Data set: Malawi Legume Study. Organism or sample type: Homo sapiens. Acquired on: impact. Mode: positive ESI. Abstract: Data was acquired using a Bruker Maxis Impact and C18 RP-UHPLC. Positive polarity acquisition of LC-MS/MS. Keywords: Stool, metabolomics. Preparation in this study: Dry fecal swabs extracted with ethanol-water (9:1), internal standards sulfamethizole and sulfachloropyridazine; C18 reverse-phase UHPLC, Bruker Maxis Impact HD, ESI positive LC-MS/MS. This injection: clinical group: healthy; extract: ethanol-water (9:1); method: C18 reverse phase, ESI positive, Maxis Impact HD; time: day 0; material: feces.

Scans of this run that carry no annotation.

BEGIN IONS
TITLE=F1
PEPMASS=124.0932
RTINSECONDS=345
83.062 999
END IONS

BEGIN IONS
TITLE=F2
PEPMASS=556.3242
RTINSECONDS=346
86.062 125
87.059 54
125.077 69
146.081 668
164.097 82
167.024 54
175.095 58
186.998 52
192.957 56
227.058 61
230.965 63
282.090 69
313.273 454
314.281 76
315.276 119
337.093 58
371.161 58
376.009 52
398.160 56
410.195 58
444.536 61
489.958 56
498.263 56
498.913 52
507.252 63
538.311 147
553.286 80
556.327 999
END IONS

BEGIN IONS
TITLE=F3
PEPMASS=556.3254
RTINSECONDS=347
81.036 46
86.061 42
110.064 49
123.116 39
146.080 999
147.085 73
164.094 125
179.815 41
197.189 41
215.029 48
244.083 46
281.046 41
295.032 45
313.223 55
313.277 361
314.279 126
318.108 51
337.099 57
353.025 48
397.479 41
431.734 39
438.897 46
456.012 52
497.020 42
507.138 42
535.320 39
538.312 132
556.323 713
END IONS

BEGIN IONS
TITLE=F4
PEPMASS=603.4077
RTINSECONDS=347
97.098 52
128.925 44
158.126 46
175.130 38
203.016 39
209.993 41
229.069 51
259.018 33
283.090 41
286.029 49
314.268 42
337.097 39
340.095 38
341.291 39
395.287 47
405.012 34
445.519 33
492.524 46
503.138 34
516.312 49
544.159 47
555.017 42
557.279 56
563.949 38
565.312 44
588.323 34
601.658 41
603.407 999
END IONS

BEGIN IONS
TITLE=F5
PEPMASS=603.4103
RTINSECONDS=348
124.990 56
167.056 67
179.013 76
189.054 53
195.969 80
237.240 62
243.053 76
246.058 73
258.220 89
266.888 53
289.169 60
319.978 60
337.094 60
340.291 60
341.272 53
341.303 118
411.362 58
502.364 56
514.808 56
548.323 69
557.285 65
562.358 56
562.556 85
564.263 53
565.277 53
582.004 65
585.428 53
603.407 999
END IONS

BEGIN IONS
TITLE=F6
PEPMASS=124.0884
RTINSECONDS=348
90.946 25
97.100 23
124.087 999
END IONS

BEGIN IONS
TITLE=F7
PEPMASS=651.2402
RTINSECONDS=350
186.970 48
187.103 39
194.886 27
205.050 38
242.983 35
261.036 45
269.264 27
278.906 29
305.125 29
311.070 35
317.054 30
336.719 35
337.104 999
338.112 156
339.112 65
351.231 44
417.093 34
433.905 35
449.978 29
471.022 34
485.226 30
508.514 126
539.228 30
605.709 48
617.001 33
625.113 38
649.191 29
649.517 52
END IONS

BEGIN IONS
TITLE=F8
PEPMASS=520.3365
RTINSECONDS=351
81.069 154
104.108 607
124.999 607
154.914 121
155.106 127
184.072 999
188.912 99
195.004 221
205.998 110
209.037 127
258.101 166
271.238 127
290.912 110
293.196 99
301.042 138
304.920 110
316.192 138
333.143 132
355.915 116
360.420 143
364.238 110
387.194 116
401.204 99
436.247 127
486.555 215
501.274 121
502.334 154
518.368 110
END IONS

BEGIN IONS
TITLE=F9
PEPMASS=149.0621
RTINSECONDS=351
88.952 74
105.033 219
106.043 51
106.961 54
121.031 68
149.060 999
END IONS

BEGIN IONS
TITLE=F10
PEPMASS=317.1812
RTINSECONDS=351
77.040 68
101.119 38
105.033 77
131.003 36
132.027 56
147.967 36
149.009 45
149.061 999
150.059 39
161.069 38
165.037 45
177.016 32
184.053 237
192.956 43
194.989 81
199.067 56
212.106 49
224.923 94
236.099 56
238.089 54
241.018 43
257.165 45
263.240 32
297.265 39
302.111 45
302.808 71
303.915 49
315.286 45
END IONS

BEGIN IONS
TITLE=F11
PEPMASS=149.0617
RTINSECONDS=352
105.034 166
106.036 104
120.046 54
126.970 38
130.086 62
149.059 999
END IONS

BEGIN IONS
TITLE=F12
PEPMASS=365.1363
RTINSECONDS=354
83.022 62
85.102 58
99.079 48
126.021 62
138.000 35
144.103 44
219.033 48
225.042 54
233.075 44
234.150 52
235.207 58
235.935 41
275.237 33
282.147 54
304.914 35
322.068 54
324.930 62
326.973 62
337.914 35
350.118 54
365.137 999
END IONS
